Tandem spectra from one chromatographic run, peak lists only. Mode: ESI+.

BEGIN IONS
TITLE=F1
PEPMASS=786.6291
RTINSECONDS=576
786.6310 149
784.5068 52
784.4430 32
783.4549 31
770.5991 35
608.4343 29
579.3546 27
489.2409 29
311.2549 41
306.2146 32
305.2097 133
277.2173 50
216.1416 999
184.0749 39
183.2137 29
160.0790 53
159.1161 65
133.1028 33
END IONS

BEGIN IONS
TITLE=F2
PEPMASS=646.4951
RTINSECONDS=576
646.4951 999
644.3822 65
644.2247 79
643.2353 67
147.0842 77
END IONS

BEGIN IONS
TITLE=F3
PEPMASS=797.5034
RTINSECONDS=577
797.5002 999
795.5790 48
794.5881 43
793.6463 52
793.5838 68
608.3781 101
607.3788 202
582.3677 67
581.3621 333
371.1417 66
313.2725 56
243.1207 42
219.1404 103
218.1391 111
217.1442 188
216.1415 158
184.0733 120
159.1183 79
END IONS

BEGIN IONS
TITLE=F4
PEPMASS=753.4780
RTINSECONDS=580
753.4779 999
751.4889 102
750.1852 53
749.5516 67
599.3655 51
589.4688 60
565.3651 73
564.3616 95
563.3533 475
538.3448 155
537.3377 424
311.2545 69
219.1466 62
218.1374 123
217.1436 166
216.1427 251
161.1162 58
108.0886 49
END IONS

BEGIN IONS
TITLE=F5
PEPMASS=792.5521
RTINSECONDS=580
792.5553 296
790.9854 52
790.5121 73
789.5093 130
543.2929 80
490.2562 57
489.2484 117
373.2415 56
305.2123 86
277.2161 90
249.1475 96
243.0857 52
220.1765 72
219.1743 277
217.1426 156
216.1410 999
164.1137 56
161.1149 64
END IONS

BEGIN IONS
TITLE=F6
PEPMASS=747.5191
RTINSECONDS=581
218.1383 51
217.1441 132
216.1421 999
160.0783 46
END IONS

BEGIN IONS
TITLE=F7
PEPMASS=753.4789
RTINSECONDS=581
753.4755 999
751.5152 159
750.5215 441
749.5164 145
607.4045 100
589.4822 214
564.3610 131
563.3568 504
561.4427 106
538.3408 312
537.3419 687
335.2609 93
313.2777 117
278.2123 86
218.1394 124
217.1444 165
216.1413 187
197.1280 92
END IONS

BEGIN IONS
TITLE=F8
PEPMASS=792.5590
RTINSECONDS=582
792.5701 202
790.5139 178
789.5138 146
788.4839 50
787.5341 41
497.3093 39
489.2363 48
305.2110 48
249.1455 75
234.1980 45
233.1972 78
219.1751 134
218.1388 60
217.1432 151
216.1408 999
193.0833 44
172.1200 45
115.0516 43
END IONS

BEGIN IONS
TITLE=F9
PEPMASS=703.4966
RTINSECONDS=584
701.4119 27
688.5777 21
493.3174 26
419.2912 23
218.1355 53
217.1443 101
216.1417 999
160.0803 29
156.1391 20
END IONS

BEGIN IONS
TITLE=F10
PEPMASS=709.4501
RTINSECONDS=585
709.4524 999
707.4598 44
706.6080 39
706.4909 77
520.3320 143
519.3312 473
495.3215 54
494.3144 237
493.3120 455
220.1506 44
219.1395 113
218.1384 127
217.1463 58
216.1389 207
141.0534 65
END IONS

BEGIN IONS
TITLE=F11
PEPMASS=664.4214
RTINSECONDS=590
664.4222 999
604.4135 36
476.3115 50
475.3028 198
451.2904 27
450.2899 89
449.2897 279
309.2739 31
218.1393 159
217.1462 94
216.1408 168
173.1251 32
143.0854 29
END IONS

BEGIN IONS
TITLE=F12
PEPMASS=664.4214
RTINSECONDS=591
664.4236 999
662.4437 25
661.5092 31
647.6412 38
644.4341 32
604.4133 45
476.3053 139
475.3019 270
453.2911 29
450.2895 64
449.2879 394
219.1431 41
218.1371 105
217.1451 110
216.1441 222
173.1320 48
109.1053 28
END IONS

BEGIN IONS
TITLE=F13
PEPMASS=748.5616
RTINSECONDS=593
748.5587 999
745.4821 134
744.4760 74
621.4238 116
588.4361 74
313.2767 91
295.2162 79
257.1863 115
241.1906 65
239.1788 72
219.1740 110
218.1390 68
216.1414 419
149.1351 82
145.1086 66
117.0893 67
END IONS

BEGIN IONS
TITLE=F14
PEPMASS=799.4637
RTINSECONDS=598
797.4982 63
796.6115 22
796.4932 141
795.4935 145
469.2709 21
414.2693 97
413.3254 35
413.2661 999
410.4788 21
391.2835 46
313.2737 25
301.1389 52
184.0719 79
177.1056 27
175.1309 25
167.0331 31
117.0907 30
117.0689 25
END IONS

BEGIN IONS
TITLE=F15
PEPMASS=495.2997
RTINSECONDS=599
495.2995 999
493.3161 69
414.2678 108
413.2610 85
END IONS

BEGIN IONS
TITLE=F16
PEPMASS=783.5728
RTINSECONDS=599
781.4918 71
681.4290 50
609.4481 72
469.2759 53
447.2807 61
414.2687 63
413.2681 469
394.2997 191
393.2963 999
359.2542 53
313.2745 59
307.2304 64
301.1394 115
281.1728 63
241.1372 65
184.0731 72
157.0989 69
133.1008 55
END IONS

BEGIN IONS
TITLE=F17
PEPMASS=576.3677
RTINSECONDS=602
576.3708 999
574.3962 39
464.2457 34
388.2543 36
387.2498 265
362.2366 71
361.2344 379
217.1409 77
216.1426 63
210.0867 33
172.1031 60
END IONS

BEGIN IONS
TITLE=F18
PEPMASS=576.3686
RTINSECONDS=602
576.3701 999
574.4003 41
501.2289 37
388.2564 42
387.2543 182
362.2393 93
361.2341 440
243.1185 36
216.1419 111
211.1075 36
210.0922 37
END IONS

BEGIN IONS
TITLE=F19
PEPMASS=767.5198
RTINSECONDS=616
767.5192 209
765.6157 77
765.5126 999
764.5919 55
764.5157 57
763.5889 95
603.4602 52
498.3197 64
497.3016 189
469.2808 62
389.2502 67
355.2477 67
331.2137 60
313.2717 80
291.1913 132
283.2604 54
179.1151 63
149.0976 52
END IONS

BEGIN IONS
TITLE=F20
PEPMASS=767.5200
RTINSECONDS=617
767.5150 302
765.6260 83
765.5129 999
763.5784 61
709.4752 59
510.2736 69
509.2764 117
498.3125 65
497.3065 229
491.2569 66
489.3166 72
335.2552 73
314.2751 71
313.2703 62
291.1964 119
283.2634 110
191.1881 58
97.0648 83
END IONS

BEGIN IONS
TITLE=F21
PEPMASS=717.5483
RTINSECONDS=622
717.5469 999
715.5344 93
715.4526 75
714.6005 62
714.4740 87
665.4508 58
469.2850 79
461.3541 87
447.3000 57
402.2649 92
389.2541 109
271.1999 51
233.1939 96
186.1255 53
117.0884 81
END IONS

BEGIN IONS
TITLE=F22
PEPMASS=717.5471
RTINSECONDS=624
717.5484 999
715.5480 53
715.4539 79
714.4794 61
713.5936 77
709.4670 49
563.3746 61
549.3726 53
217.1930 48
121.0994 76
END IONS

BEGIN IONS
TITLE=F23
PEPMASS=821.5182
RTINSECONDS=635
821.5170 999
819.6150 279
818.5829 27
679.4669 25
545.3080 72
544.2967 40
543.2915 84
520.2930 59
519.2944 161
518.2781 57
517.2763 134
383.2447 26
335.2564 24
333.2403 32
173.1168 27
163.1432 30
161.1302 38
107.0820 33
END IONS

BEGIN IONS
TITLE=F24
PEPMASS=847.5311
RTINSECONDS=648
847.5323 999
795.5549 123
737.4971 87
642.4303 83
607.4033 83
546.3074 101
545.3096 260
544.2998 130
543.2935 230
533.3495 85
490.8161 80
460.3032 91
447.2914 94
389.2480 83
359.2222 86
173.1181 93
117.0910 179
115.0774 80
END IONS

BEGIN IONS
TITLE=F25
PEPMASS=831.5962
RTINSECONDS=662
831.5950 999
829.6196 43
828.6406 70
827.6484 35
737.5164 31
607.4006 31
580.3499 124
579.3516 260
491.3256 43
301.8604 32
296.2669 61
241.1436 35
233.1722 36
192.1241 31
175.1338 41
173.1147 41
131.0707 35
117.0906 34
END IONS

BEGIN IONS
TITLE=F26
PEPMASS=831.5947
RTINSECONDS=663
831.5952 999
829.6445 126
829.5944 111
828.6432 78
767.5396 67
697.4811 102
607.4084 91
582.3452 73
580.3526 113
579.3514 349
569.8890 71
563.3718 71
561.3534 66
491.3397 73
453.2864 67
433.2749 75
175.1317 119
117.0923 69
END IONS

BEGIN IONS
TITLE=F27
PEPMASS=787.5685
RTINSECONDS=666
787.5694 999
785.6050 44
785.5131 110
783.6167 42
767.5101 37
607.4056 52
605.4133 47
563.3798 39
549.3549 42
536.3287 112
535.3229 224
483.2974 44
322.2415 53
311.2590 40
309.2766 47
296.2722 38
135.1180 43
103.0735 54
END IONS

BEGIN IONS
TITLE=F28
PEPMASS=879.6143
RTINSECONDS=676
879.6142 999
877.6572 87
877.5858 82
876.6656 89
875.6576 302
777.5352 71
665.4351 121
504.2514 71
503.2448 76
489.3361 69
257.8322 69
256.2369 82
255.2331 97
244.1622 72
218.1397 67
217.1070 110
175.1355 73
117.0895 71
END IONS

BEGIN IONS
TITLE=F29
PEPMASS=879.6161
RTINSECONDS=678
879.6143 999
877.5938 83
876.6578 140
876.5306 69
875.6589 185
737.4918 95
665.4374 95
549.3582 69
543.3452 108
504.2514 124
503.2369 76
256.2335 171
255.2301 304
234.1952 87
217.1434 77
217.1019 76
213.1153 91
117.0943 133
END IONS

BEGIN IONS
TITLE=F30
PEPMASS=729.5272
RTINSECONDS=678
729.5195 68
727.5527 50
726.4550 37
709.4613 35
704.4597 33
703.4513 31
688.4515 28
687.4429 195
686.5538 45
686.4390 649
685.4345 999
608.4044 31
604.3967 33
563.3832 39
433.2758 28
313.1939 30
161.1200 47
157.0970 50
END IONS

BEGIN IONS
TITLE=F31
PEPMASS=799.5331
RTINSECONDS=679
799.5328 999
651.4200 36
637.4078 41
549.3650 31
545.3090 107
533.3481 40
498.3340 45
497.3111 33
496.2980 68
495.2921 177
482.3176 37
312.2983 36
311.2864 32
311.2530 76
175.1339 47
157.1031 42
139.1229 32
138.1017 39
END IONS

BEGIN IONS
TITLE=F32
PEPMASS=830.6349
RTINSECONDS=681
830.6369 594
679.4634 113
621.4185 91
564.3850 103
563.3629 83
405.9300 80
277.2145 127
257.2396 81
256.2361 355
255.2323 999
234.1935 101
233.1925 223
166.0979 266
165.1141 364
149.0931 91
147.0829 103
145.0904 105
101.0608 85
END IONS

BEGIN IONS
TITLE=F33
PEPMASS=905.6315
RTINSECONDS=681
905.6329 999
903.5681 91
902.6866 101
901.6840 120
767.5039 58
723.4933 44
625.2635 45
607.2573 104
547.2374 51
518.8528 51
438.2949 41
282.2530 113
281.2483 243
175.1337 65
161.1160 60
145.1222 46
133.0881 42
117.0882 44
END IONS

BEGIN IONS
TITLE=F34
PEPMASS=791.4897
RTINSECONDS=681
789.5367 70
745.4774 89
725.5076 132
724.5068 368
723.5021 999
649.4343 51
613.4103 49
584.3793 100
496.2914 96
495.2933 90
470.2779 49
469.2769 212
311.2552 87
285.2360 69
161.1163 59
127.0386 53
124.0873 67
117.0951 51
END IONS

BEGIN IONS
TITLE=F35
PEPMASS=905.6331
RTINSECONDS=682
905.6339 999
903.5621 85
902.6831 68
901.6790 99
767.5034 50
626.2609 42
625.2659 93
621.4103 44
608.4122 38
608.2583 48
607.2540 62
589.2426 48
537.2244 37
433.2747 47
282.2508 133
281.2484 124
219.1619 56
117.0930 44
END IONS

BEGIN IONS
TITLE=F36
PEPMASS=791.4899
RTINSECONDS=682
788.5663 125
745.4818 63
737.5033 60
725.5085 120
724.5056 460
723.5021 999
679.4544 86
554.3880 66
496.3006 73
495.2917 93
491.3166 75
470.2839 113
469.2703 152
447.2967 78
311.2539 86
247.8293 90
179.1127 69
173.1207 105
END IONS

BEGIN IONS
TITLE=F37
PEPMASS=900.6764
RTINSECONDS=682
900.6823 679
898.6172 96
896.7149 93
839.5593 121
723.4927 141
679.4614 97
665.4471 100
634.4418 96
625.2582 99
607.2507 170
564.3854 123
282.2507 313
281.2479 999
277.2164 103
233.1859 97
161.1126 88
145.1053 96
117.0912 115
END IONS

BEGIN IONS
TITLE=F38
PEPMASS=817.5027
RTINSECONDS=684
815.5779 80
814.5800 52
781.5473 52
752.5222 58
751.5219 148
750.5200 734
749.5179 999
579.3941 52
496.2979 93
495.2909 276
409.2675 67
299.0727 56
281.0577 65
208.1357 70
175.1345 78
173.1201 55
143.1052 59
117.0906 95
END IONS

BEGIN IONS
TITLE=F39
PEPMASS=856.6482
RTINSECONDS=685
856.6498 519
854.6358 69
723.4869 110
593.3903 79
563.3668 64
505.3280 95
497.2964 59
460.3012 59
282.2528 187
281.2464 999
233.1881 68
175.1331 92
173.1175 83
159.1402 64
159.1201 89
133.0854 60
121.0669 62
117.0914 91
END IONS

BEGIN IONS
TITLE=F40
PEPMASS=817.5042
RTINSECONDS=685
781.5093 65
772.5049 43
751.5239 155
750.5206 575
749.5178 999
595.3729 49
549.3597 53
497.3069 92
496.2976 118
495.2923 249
353.2702 43
311.2585 44
244.1701 56
243.0804 56
219.1583 51
215.1708 42
173.1162 73
161.1167 47
END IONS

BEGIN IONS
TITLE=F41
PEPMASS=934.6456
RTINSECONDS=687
934.6518 94
932.6520 788
931.6459 999
853.5809 84
800.5317 124
799.5322 184
781.5166 104
665.4400 116
621.4124 70
491.3170 85
390.2575 82
359.2150 83
269.2435 75
233.1742 94
175.1303 136
161.1186 90
143.1083 79
117.0923 203
END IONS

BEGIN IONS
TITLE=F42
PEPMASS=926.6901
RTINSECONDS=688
926.6932 736
924.8805 86
825.5650 125
723.4900 112
629.2379 83
453.2994 78
353.7428 71
309.2715 72
308.2666 326
307.2624 999
277.2161 101
234.1943 74
233.1900 168
186.1206 75
175.1346 116
171.0770 97
165.0924 72
121.0643 97
END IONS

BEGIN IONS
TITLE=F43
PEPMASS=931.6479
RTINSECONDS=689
931.6470 999
928.7057 73
927.6907 81
825.5521 44
781.5239 43
767.5121 57
723.4872 47
706.4643 42
685.4674 44
665.4360 63
634.4312 42
533.8509 59
491.3179 55
433.2787 50
327.2018 45
308.2684 81
307.2624 222
215.1457 46
END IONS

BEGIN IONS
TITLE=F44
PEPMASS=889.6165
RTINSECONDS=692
887.6207 999
871.5439 100
767.4966 96
750.5244 95
749.5174 183
723.4877 126
621.4244 82
610.2713 177
609.2700 476
608.2632 131
592.2596 470
591.2570 726
590.2648 82
575.2769 80
491.3165 82
447.2910 105
269.2469 190
219.1555 81
END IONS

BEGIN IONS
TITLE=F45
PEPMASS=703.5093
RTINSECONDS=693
703.5074 999
701.5231 96
700.5195 59
627.4343 52
509.4512 62
300.2624 78
299.2542 107
285.2455 53
161.1120 78
END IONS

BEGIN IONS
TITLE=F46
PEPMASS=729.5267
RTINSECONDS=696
729.5294 999
728.0079 387
727.5030 251
727.4146 77
726.5315 137
725.5683 78
725.5240 111
686.4432 150
685.4349 238
679.4597 70
569.3736 76
563.3862 61
535.4785 85
331.2558 63
311.2640 78
281.2471 58
233.1764 67
131.0857 57
END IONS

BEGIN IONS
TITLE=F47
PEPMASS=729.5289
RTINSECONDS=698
729.5283 999
728.0124 196
727.6040 92
727.5111 99
726.5868 86
726.5184 74
725.5483 95
725.5044 59
687.4482 53
686.4384 91
311.2570 50
299.2509 58
282.2557 54
281.2543 49
225.1611 52
219.1602 47
215.1460 44
155.0667 62
END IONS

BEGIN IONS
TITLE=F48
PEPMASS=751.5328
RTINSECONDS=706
751.5325 999
749.5176 597
748.5391 35
679.4478 35
621.4058 41
549.3632 52
536.3582 33
505.3316 44
496.2945 79
495.2948 285
488.8301 38
453.2999 39
402.2899 35
375.2346 35
330.2712 43
329.2651 37
215.1662 38
135.1182 36
END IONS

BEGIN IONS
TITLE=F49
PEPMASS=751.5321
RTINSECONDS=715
751.5327 999
749.5172 86
736.5022 23
721.9977 24
715.0068 23
664.4583 23
650.4315 23
649.4193 29
577.3959 26
563.3777 23
562.3738 23
555.3538 24
546.3608 23
497.3087 32
447.2831 22
285.2442 23
237.2195 45
175.1301 27
END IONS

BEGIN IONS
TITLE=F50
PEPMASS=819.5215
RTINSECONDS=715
817.5752 92
753.5439 154
752.5319 521
751.6064 97
751.5301 999
750.5293 96
749.5100 120
723.4882 153
598.3904 83
597.8994 105
576.8730 102
569.8878 92
533.3500 79
361.4375 79
349.2668 82
283.2670 81
233.1744 75
117.0960 86
END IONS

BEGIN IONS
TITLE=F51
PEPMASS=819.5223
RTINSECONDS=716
819.5226 80
817.5816 120
753.5392 129
752.5363 427
751.5340 999
749.5101 89
679.4596 68
671.9396 81
657.4426 68
656.9305 71
576.3790 68
535.3302 97
283.2628 128
233.1813 81
219.1590 82
186.1238 87
117.0916 78
115.0767 82
END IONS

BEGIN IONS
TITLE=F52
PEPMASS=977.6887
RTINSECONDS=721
977.6884 999
975.7268 32
974.7322 99
973.7347 100
972.7228 79
563.3804 39
440.3030 37
402.2542 32
311.2867 44
310.2798 146
309.2774 281
241.1415 31
230.1539 42
143.1089 69
103.0734 59
END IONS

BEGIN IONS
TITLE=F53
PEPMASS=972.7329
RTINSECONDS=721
972.7308 566
955.6473 49
801.5432 41
620.4178 70
353.3007 38
310.2804 216
309.2785 999
277.2153 152
265.2633 47
234.1923 58
233.1888 106
191.1302 80
149.0990 79
147.0809 47
END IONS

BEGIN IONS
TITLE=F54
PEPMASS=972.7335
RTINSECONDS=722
972.7326 465
781.5226 36
723.4885 52
679.4631 57
489.3154 37
353.3038 59
310.2787 237
309.2784 999
277.2163 94
233.1884 130
191.1039 44
175.1318 54
165.0861 72
149.1342 53
148.0849 40
133.0820 40
109.1038 61
101.0631 73
END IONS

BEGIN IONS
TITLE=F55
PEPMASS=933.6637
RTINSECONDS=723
933.6642 999
931.7130 31
931.5988 22
930.7103 81
929.7140 127
928.6960 24
767.5171 25
679.4568 31
576.3875 23
433.2866 28
371.2454 34
311.2853 25
310.3337 23
310.2812 134
309.2803 206
277.2155 30
235.1981 40
233.1882 27
END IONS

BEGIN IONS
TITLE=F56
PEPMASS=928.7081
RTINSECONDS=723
928.7070 591
925.5924 33
924.6228 45
767.5319 32
723.4827 39
311.2865 115
310.2825 293
309.2796 999
279.2245 35
277.2167 168
255.1537 37
233.1917 131
165.0895 50
147.0810 33
121.0994 36
117.0877 37
109.1031 48
103.0757 66
END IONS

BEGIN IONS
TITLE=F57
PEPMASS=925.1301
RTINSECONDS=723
925.1275 66
839.5700 72
795.0446 63
685.4626 56
679.4664 64
665.4345 56
656.4443 62
621.4174 71
496.3348 60
447.2937 72
310.2824 186
309.2793 999
277.2185 151
165.0928 89
133.0821 58
117.0905 77
115.0789 81
101.0573 59
END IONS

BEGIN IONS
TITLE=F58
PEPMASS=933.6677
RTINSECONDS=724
933.6685 999
931.7179 25
930.7193 50
929.7148 102
928.7095 24
723.4778 7
665.4590 7
312.2875 7
311.2872 27
310.2835 119
309.2795 232
278.2236 8
277.2183 22
234.1971 19
233.1919 24
133.0872 7
121.0647 9
119.0522 7
END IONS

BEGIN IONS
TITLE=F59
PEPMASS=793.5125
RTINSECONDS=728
789.5796 78
767.4999 61
747.4866 78
737.4962 59
735.4862 64
727.5255 124
726.5194 572
725.5185 999
707.9639 61
665.4547 92
648.4296 59
598.3933 69
549.3610 54
511.8459 59
509.2696 59
505.3330 60
469.2790 68
402.2560 92
END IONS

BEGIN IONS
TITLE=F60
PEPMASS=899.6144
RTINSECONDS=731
886.5626 100
885.5527 96
839.5750 76
781.5161 77
626.2612 196
625.2662 390
624.2545 124
623.2513 71
608.2568 340
607.2520 999
606.2590 78
589.2397 134
556.3686 80
283.2605 114
233.1767 76
175.1317 107
117.0908 73
115.0785 91
END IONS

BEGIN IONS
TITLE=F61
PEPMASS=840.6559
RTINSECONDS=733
840.6570 659
800.5789 36
777.5549 46
775.5710 34
737.4939 36
723.4908 29
710.4865 41
583.4313 35
447.2865 31
310.2823 158
309.2787 999
277.2187 107
255.1568 33
233.1898 44
208.1377 34
175.1302 34
147.0806 36
121.0700 34
END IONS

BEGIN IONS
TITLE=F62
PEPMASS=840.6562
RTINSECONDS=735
840.6545 464
837.2935 53
781.5121 62
777.5494 50
767.5023 51
722.5545 64
633.4292 56
621.4210 49
330.2142 43
311.2796 49
310.2816 235
309.2781 999
277.2152 47
233.1835 82
228.1501 44
191.1042 58
165.0923 70
147.0777 40
END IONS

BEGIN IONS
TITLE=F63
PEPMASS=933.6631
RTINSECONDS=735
933.6664 999
931.5648 75
930.7017 70
929.7083 120
927.6630 59
678.9466 86
656.4296 82
593.3868 63
576.3720 71
563.3743 94
375.2378 92
310.2836 95
309.2747 218
277.2196 159
223.1380 98
215.1538 65
175.1330 105
97.0636 85
END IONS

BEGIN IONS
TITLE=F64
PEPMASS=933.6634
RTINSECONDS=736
933.6621 999
929.7192 82
883.6006 84
840.5638 78
811.5374 91
737.4992 83
725.5087 90
665.4502 86
648.4316 80
637.2650 89
620.4033 86
536.3530 77
473.2983 76
310.2815 92
309.2753 183
173.1157 84
117.0906 79
103.0757 83
END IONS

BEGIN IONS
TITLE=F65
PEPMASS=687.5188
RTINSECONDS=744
687.5184 999
685.5356 31
685.4371 52
285.2724 42
117.0888 50
END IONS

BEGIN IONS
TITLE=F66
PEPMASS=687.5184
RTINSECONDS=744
687.5182 999
685.4458 16
284.2662 24
END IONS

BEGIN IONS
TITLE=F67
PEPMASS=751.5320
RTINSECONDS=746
751.5331 999
620.4208 36
613.3900 39
499.3129 44
498.3156 80
497.3073 245
495.2923 191
470.2767 46
469.2749 59
460.2836 35
313.2679 68
310.2818 46
309.2788 165
241.1399 51
239.2397 43
185.0402 41
127.0362 35
109.0996 36
END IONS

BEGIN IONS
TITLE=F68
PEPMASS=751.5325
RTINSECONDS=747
751.5326 999
707.9769 40
679.4550 52
607.3965 40
569.3809 40
549.3689 50
498.3142 61
497.3081 276
496.3023 46
495.2941 108
491.3203 41
475.3222 47
469.2792 53
460.2872 35
313.2732 66
309.2785 67
161.1136 42
101.0604 37
END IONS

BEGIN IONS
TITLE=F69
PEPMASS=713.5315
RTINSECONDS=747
713.5313 999
711.4202 60
665.4811 46
561.8451 63
505.3347 69
447.2921 58
277.1981 39
END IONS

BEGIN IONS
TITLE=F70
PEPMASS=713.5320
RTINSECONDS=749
713.5331 999
711.5510 23
649.4239 28
642.4041 24
607.4071 18
598.3867 18
563.3850 18
518.3500 18
491.3174 22
489.3155 48
447.2957 26
433.2827 23
424.2708 29
409.2803 29
353.2410 23
310.2814 22
301.1890 20
117.0886 18
END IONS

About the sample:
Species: Cyanobacteria
MS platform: maXis
Study: Cyanobacteria Plate 32 33 34
Tags: cyanobacterial extracts
